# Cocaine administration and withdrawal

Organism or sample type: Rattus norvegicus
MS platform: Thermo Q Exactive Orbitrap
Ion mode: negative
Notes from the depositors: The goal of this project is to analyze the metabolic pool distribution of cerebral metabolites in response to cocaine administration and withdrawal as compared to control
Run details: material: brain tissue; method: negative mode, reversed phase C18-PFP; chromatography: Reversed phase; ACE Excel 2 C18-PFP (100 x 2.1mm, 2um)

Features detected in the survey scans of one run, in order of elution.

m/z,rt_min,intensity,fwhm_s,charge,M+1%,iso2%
261.2,2.44,6.0e3,4,-,-,-
275.1,2.45,2.6e4,2,1,23,6
890.8,2.45,9.8e3,5,1,48,-
506.2,2.45,6.9e3,3,1,52,-
868.9,2.46,1.1e4,2,1,49,-
227.1,2.46,1.1e4,2,-,-,-
549.2,2.46,5.4e3,2,-,-,-
273.0,2.47,1.2e4,2,1,25,-
468.0,2.47,6.7e3,2,-,-,-
351.1,2.47,5.6e3,2,-,-,-
457.1,2.47,5.6e3,2,-,-,-
973.3,2.47,5.5e3,8,-,-,-
576.3,2.47,5.2e3,5,-,-,-
446.2,2.47,9.9e3,2,1,34,22
915.3,2.47,8.6e3,3,-,-,-
417.3,2.47,8.4e3,3,-,-,-
206.1,2.47,5.2e3,3,-,-,-
914.8,2.48,8.6e3,6,-,-,-
657.3,2.48,6.8e3,4,-,-,-
883.5,2.48,6.3e3,4,-,-,-
363.1,2.50,1.6e4,2,1,33,-
402.2,2.50,9.5e3,2,1,38,-
926.9,2.50,7.9e3,3,-,-,-
862.4,2.50,7.7e3,4,1,46,-
690.1,2.50,5.3e3,2,1,58,-
245.1,2.50,1.0e4,3,1,24,-
895.1,2.50,9.6e3,5,1,85,-
450.3,2.50,9.5e3,2,-,-,-
515.1,2.50,7.8e3,2,1,35,-
927.3,2.50,6.0e3,3,-,-,-
280.2,2.50,5.6e3,3,-,-,-
885.2,2.51,3.5e4,4,1,24,7
884.3,2.51,2.0e4,5,1,61,-
202.1,2.51,1.9e4,4,-,-,-
912.5,2.51,1.9e4,3,1,31,-
126.1,2.51,1.4e4,3,-,-,-
954.3,2.51,1.2e4,3,1,52,-
895.4,2.51,6.6e3,4,-,-,-
845.3,2.51,5.7e3,4,-,-,-
589.4,2.51,5.4e3,3,-,-,-
279.1,2.51,5.3e3,4,-,-,-
834.2,2.52,2.9e4,3,1,16,-
833.4,2.52,1.8e4,4,1,61,25
844.5,2.52,8.2e3,4,1,57,-
960.2,2.52,5.7e3,3,-,-,-
864.0,2.52,5.6e3,3,1,74,-
221.1,2.53,2.4e4,3,1,16,-
548.3,2.53,8.5e3,2,-,-,-
923.8,2.53,5.1e3,7,-,-,-
144.0,2.54,2.5e4,2,-,-,-
214.0,2.54,9.4e3,2,-,-,-
549.1,2.54,9.3e3,2,-,-,-
975.0,2.54,5.2e3,4,-,-,-
145.1,2.54,5.2e3,4,-,-,-
758.2,2.55,7.1e3,3,-,-,-
915.2,2.55,1.9e4,2,1,54,-
427.3,2.55,6.4e3,4,-,-,-
989.7,2.56,2.7e4,2,1,38,-
576.1,2.56,1.8e4,4,1,31,27
389.2,2.56,1.0e4,2,-,-,-
538.2,2.56,5.3e3,2,-,-,-
215.2,2.57,1.5e4,2,-,-,-
265.2,2.57,1.1e4,2,1,27,20
115.0,2.57,9.8e3,3,-,-,-
762.3,2.57,5.5e3,3,1,72,-
453.9,2.58,8.2e3,4,-,-,-
441.1,2.58,5.9e3,4,1,39,-
437.2,2.58,5.9e3,4,-,-,-
486.1,2.59,8.8e3,3,-,-,-
373.2,2.59,8.1e3,3,-,-,-
828.9,2.59,3.0e4,3,1,55,25
839.4,2.59,1.3e4,3,-,-,-
512.0,2.59,9.9e3,3,1,33,-
968.3,2.59,7.3e3,7,-,-,-
939.2,2.59,6.6e3,2,-,-,-
851.2,2.60,2.2e4,3,1,38,-
436.1,2.60,2.1e4,4,-,-,-
592.4,2.60,7.2e3,2,-,-,-
873.2,2.60,6.3e3,4,1,76,-
206.6,2.60,6.3e3,3,-,-,-
950.1,2.60,5.8e3,2,-,-,-
841.1,2.60,5.7e3,2,1,66,-
946.0,2.60,5.1e3,4,-,-,-
271.2,2.61,1.5e4,2,1,16,-
628.2,2.61,1.4e4,3,-,-,-
859.8,2.61,6.3e3,8,-,-,-
288.1,2.62,1.7e4,3,-,-,-
880.0,2.62,1.1e4,3,-,-,-
571.9,2.62,9.8e3,2,1,31,-
766.8,2.62,5.9e3,3,1,45,-
869.2,2.63,2.7e4,2,1,32,-
751.0,2.63,2.6e4,4,1,35,-
804.0,2.63,1.2e4,3,1,41,-
837.2,2.63,9.0e3,3,-,-,-
123.0,2.63,7.6e3,2,-,-,-
500.4,2.63,7.0e3,6,-,-,-
275.2,2.63,5.7e3,2,-,-,-
805.9,2.63,5.4e3,4,-,-,-
774.9,2.63,5.1e3,2,-,-,-
754.9,2.63,2.4e4,3,-,-,-
